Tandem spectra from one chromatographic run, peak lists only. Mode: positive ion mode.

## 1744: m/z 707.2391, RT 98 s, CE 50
**m (10–50 %)** 339.6888
**s (> 50 %)** 192.2080 366.7902 498.1469 558.1631 617.1783

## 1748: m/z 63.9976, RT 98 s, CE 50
**s (> 50 %)** 42.0245 46.2179

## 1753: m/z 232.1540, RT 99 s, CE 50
**m (10–50 %)** 63.9112 79.7520 121.6740 129.4346 150.3981 232.1540
**s (> 50 %)** 85.0281

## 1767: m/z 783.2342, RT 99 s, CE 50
**w (≤ 10 %)** 139.1705 322.2635 340.6593 453.9030 457.2190 483.1268 614.1771
**m (10–50 %)** 497.1435
**s (> 50 %)** 498.1500 557.1629 616.1773

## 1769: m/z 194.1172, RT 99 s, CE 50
**m (10–50 %)** 58.0650 185.0349 194.1176
**s (> 50 %)** 135.0437

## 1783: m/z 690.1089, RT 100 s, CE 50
**m (10–50 %)** 121.9486 483.1308
**s (> 50 %)** 497.1486 498.1512 557.1641 616.1796

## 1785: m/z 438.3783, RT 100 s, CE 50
**m (10–50 %)** 58.6697
**s (> 50 %)** 58.4047 89.0599 94.7674 104.6545 117.8054 165.2495 197.6108 343.0514 388.4157

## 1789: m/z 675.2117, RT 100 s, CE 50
**s (> 50 %)** 120.0399 489.9266 498.1484 499.1535 537.6803 617.1829

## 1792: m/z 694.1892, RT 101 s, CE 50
**w (≤ 10 %)** 467.0956 468.1073 482.1172
**m (10–50 %)** 483.1272 497.1426
**s (> 50 %)** 498.1499 557.1638 616.1764

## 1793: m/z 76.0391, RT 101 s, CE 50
**m (10–50 %)** 44.0023 47.5095 51.5304 64.8329
**s (> 50 %)** 76.0396

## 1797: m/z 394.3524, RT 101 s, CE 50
**s (> 50 %)** 58.9926 71.0824 134.0965 186.1762

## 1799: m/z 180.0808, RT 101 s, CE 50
**s (> 50 %)** 46.7074 59.5380 61.3494 68.8269 75.9324 80.1315 96.0529 110.4748

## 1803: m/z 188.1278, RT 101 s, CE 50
**s (> 50 %)** 43.7621 73.1446 119.2403 175.2916

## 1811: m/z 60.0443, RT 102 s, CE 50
**w (≤ 10 %)** 42.0337
**m (10–50 %)** 43.0178
**s (> 50 %)** 60.0444

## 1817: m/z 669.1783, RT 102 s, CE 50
**m (10–50 %)** 497.1434 498.1537
**s (> 50 %)** 557.1641 616.1767

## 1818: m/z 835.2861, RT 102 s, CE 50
**w (≤ 10 %)** 176.2098 182.1554 432.9137 482.1179 483.0414 483.1267
**m (10–50 %)** 497.1410
**s (> 50 %)** 498.1521 557.1635 616.1771

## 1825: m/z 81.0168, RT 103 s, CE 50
**w (≤ 10 %)** 42.0338 63.0065 64.0144
**m (10–50 %)** 65.9935
**s (> 50 %)** 81.0170

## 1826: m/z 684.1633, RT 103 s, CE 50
**w (≤ 10 %)** 427.3939 535.1525
**m (10–50 %)** 73.0468 498.1486 550.1773 562.1676 579.1434 593.1630 612.1792 638.1552 656.1688
**s (> 50 %)** 521.1384 594.1679

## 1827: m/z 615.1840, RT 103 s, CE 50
**w (≤ 10 %)** 466.1037 467.1074 468.1074 470.1250 480.1199 481.1254 483.1317 494.1383 495.1447 497.2503 555.1645
**m (10–50 %)** 482.1321 496.1498 498.1502 557.1632
**s (> 50 %)** 497.1555 556.1711 615.1835

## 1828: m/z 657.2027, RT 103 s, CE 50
**s (> 50 %)** 128.1348 348.0856 410.7793 522.1462 616.1758

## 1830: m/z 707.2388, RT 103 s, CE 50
**s (> 50 %)** 95.9062 202.0043 352.2826 498.1500 558.1643

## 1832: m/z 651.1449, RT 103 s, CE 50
**w (≤ 10 %)** 138.1499 276.2150 340.0050 496.1387
**m (10–50 %)** 467.0930 468.0998 481.1124 482.1197 483.1250 498.1520 541.1336 542.1410 557.1665 592.1351 600.1470 616.1810 651.1448
**s (> 50 %)** 497.1426 615.1689

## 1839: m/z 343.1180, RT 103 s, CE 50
**s (> 50 %)** 60.7273 62.7641 65.2871 76.9212 110.6120 121.7952 280.4321 300.9108

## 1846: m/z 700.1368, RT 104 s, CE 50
**s (> 50 %)** 138.8920 234.0685 247.8102 610.1395

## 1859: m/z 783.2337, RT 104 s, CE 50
**w (≤ 10 %)** 468.1026 482.1208
**m (10–50 %)** 483.1255 497.1421 498.1500
**s (> 50 %)** 557.1633 616.1763

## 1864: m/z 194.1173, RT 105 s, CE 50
**m (10–50 %)** 58.0652 107.0491 127.9469
**s (> 50 %)** 135.0444 194.1178

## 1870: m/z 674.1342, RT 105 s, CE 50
**m (10–50 %)** 80.0862 135.9883 344.7101 521.1384
**s (> 50 %)** 497.1419 498.1485 557.1638 616.1764

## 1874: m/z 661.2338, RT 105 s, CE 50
**m (10–50 %)** 111.9706 212.9182 421.2978 455.1006 483.1271 484.1351 517.7927 543.1464 616.1745
**s (> 50 %)** 485.1409 497.1418 498.1500 544.1557 557.1635 617.1804

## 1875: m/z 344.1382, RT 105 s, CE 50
**s (> 50 %)** 89.0476 141.3888

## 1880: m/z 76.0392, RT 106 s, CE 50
**m (10–50 %)** 41.5061 57.6394 63.8905
**s (> 50 %)** 76.0394

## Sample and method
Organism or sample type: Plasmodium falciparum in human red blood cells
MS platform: Thermo Orbitrap Exploris 240
Health: infected
Material: red blood cells
Treatment: vehicle (DMSO)
Strain: PfD7-GFP
Time: 8 h
Run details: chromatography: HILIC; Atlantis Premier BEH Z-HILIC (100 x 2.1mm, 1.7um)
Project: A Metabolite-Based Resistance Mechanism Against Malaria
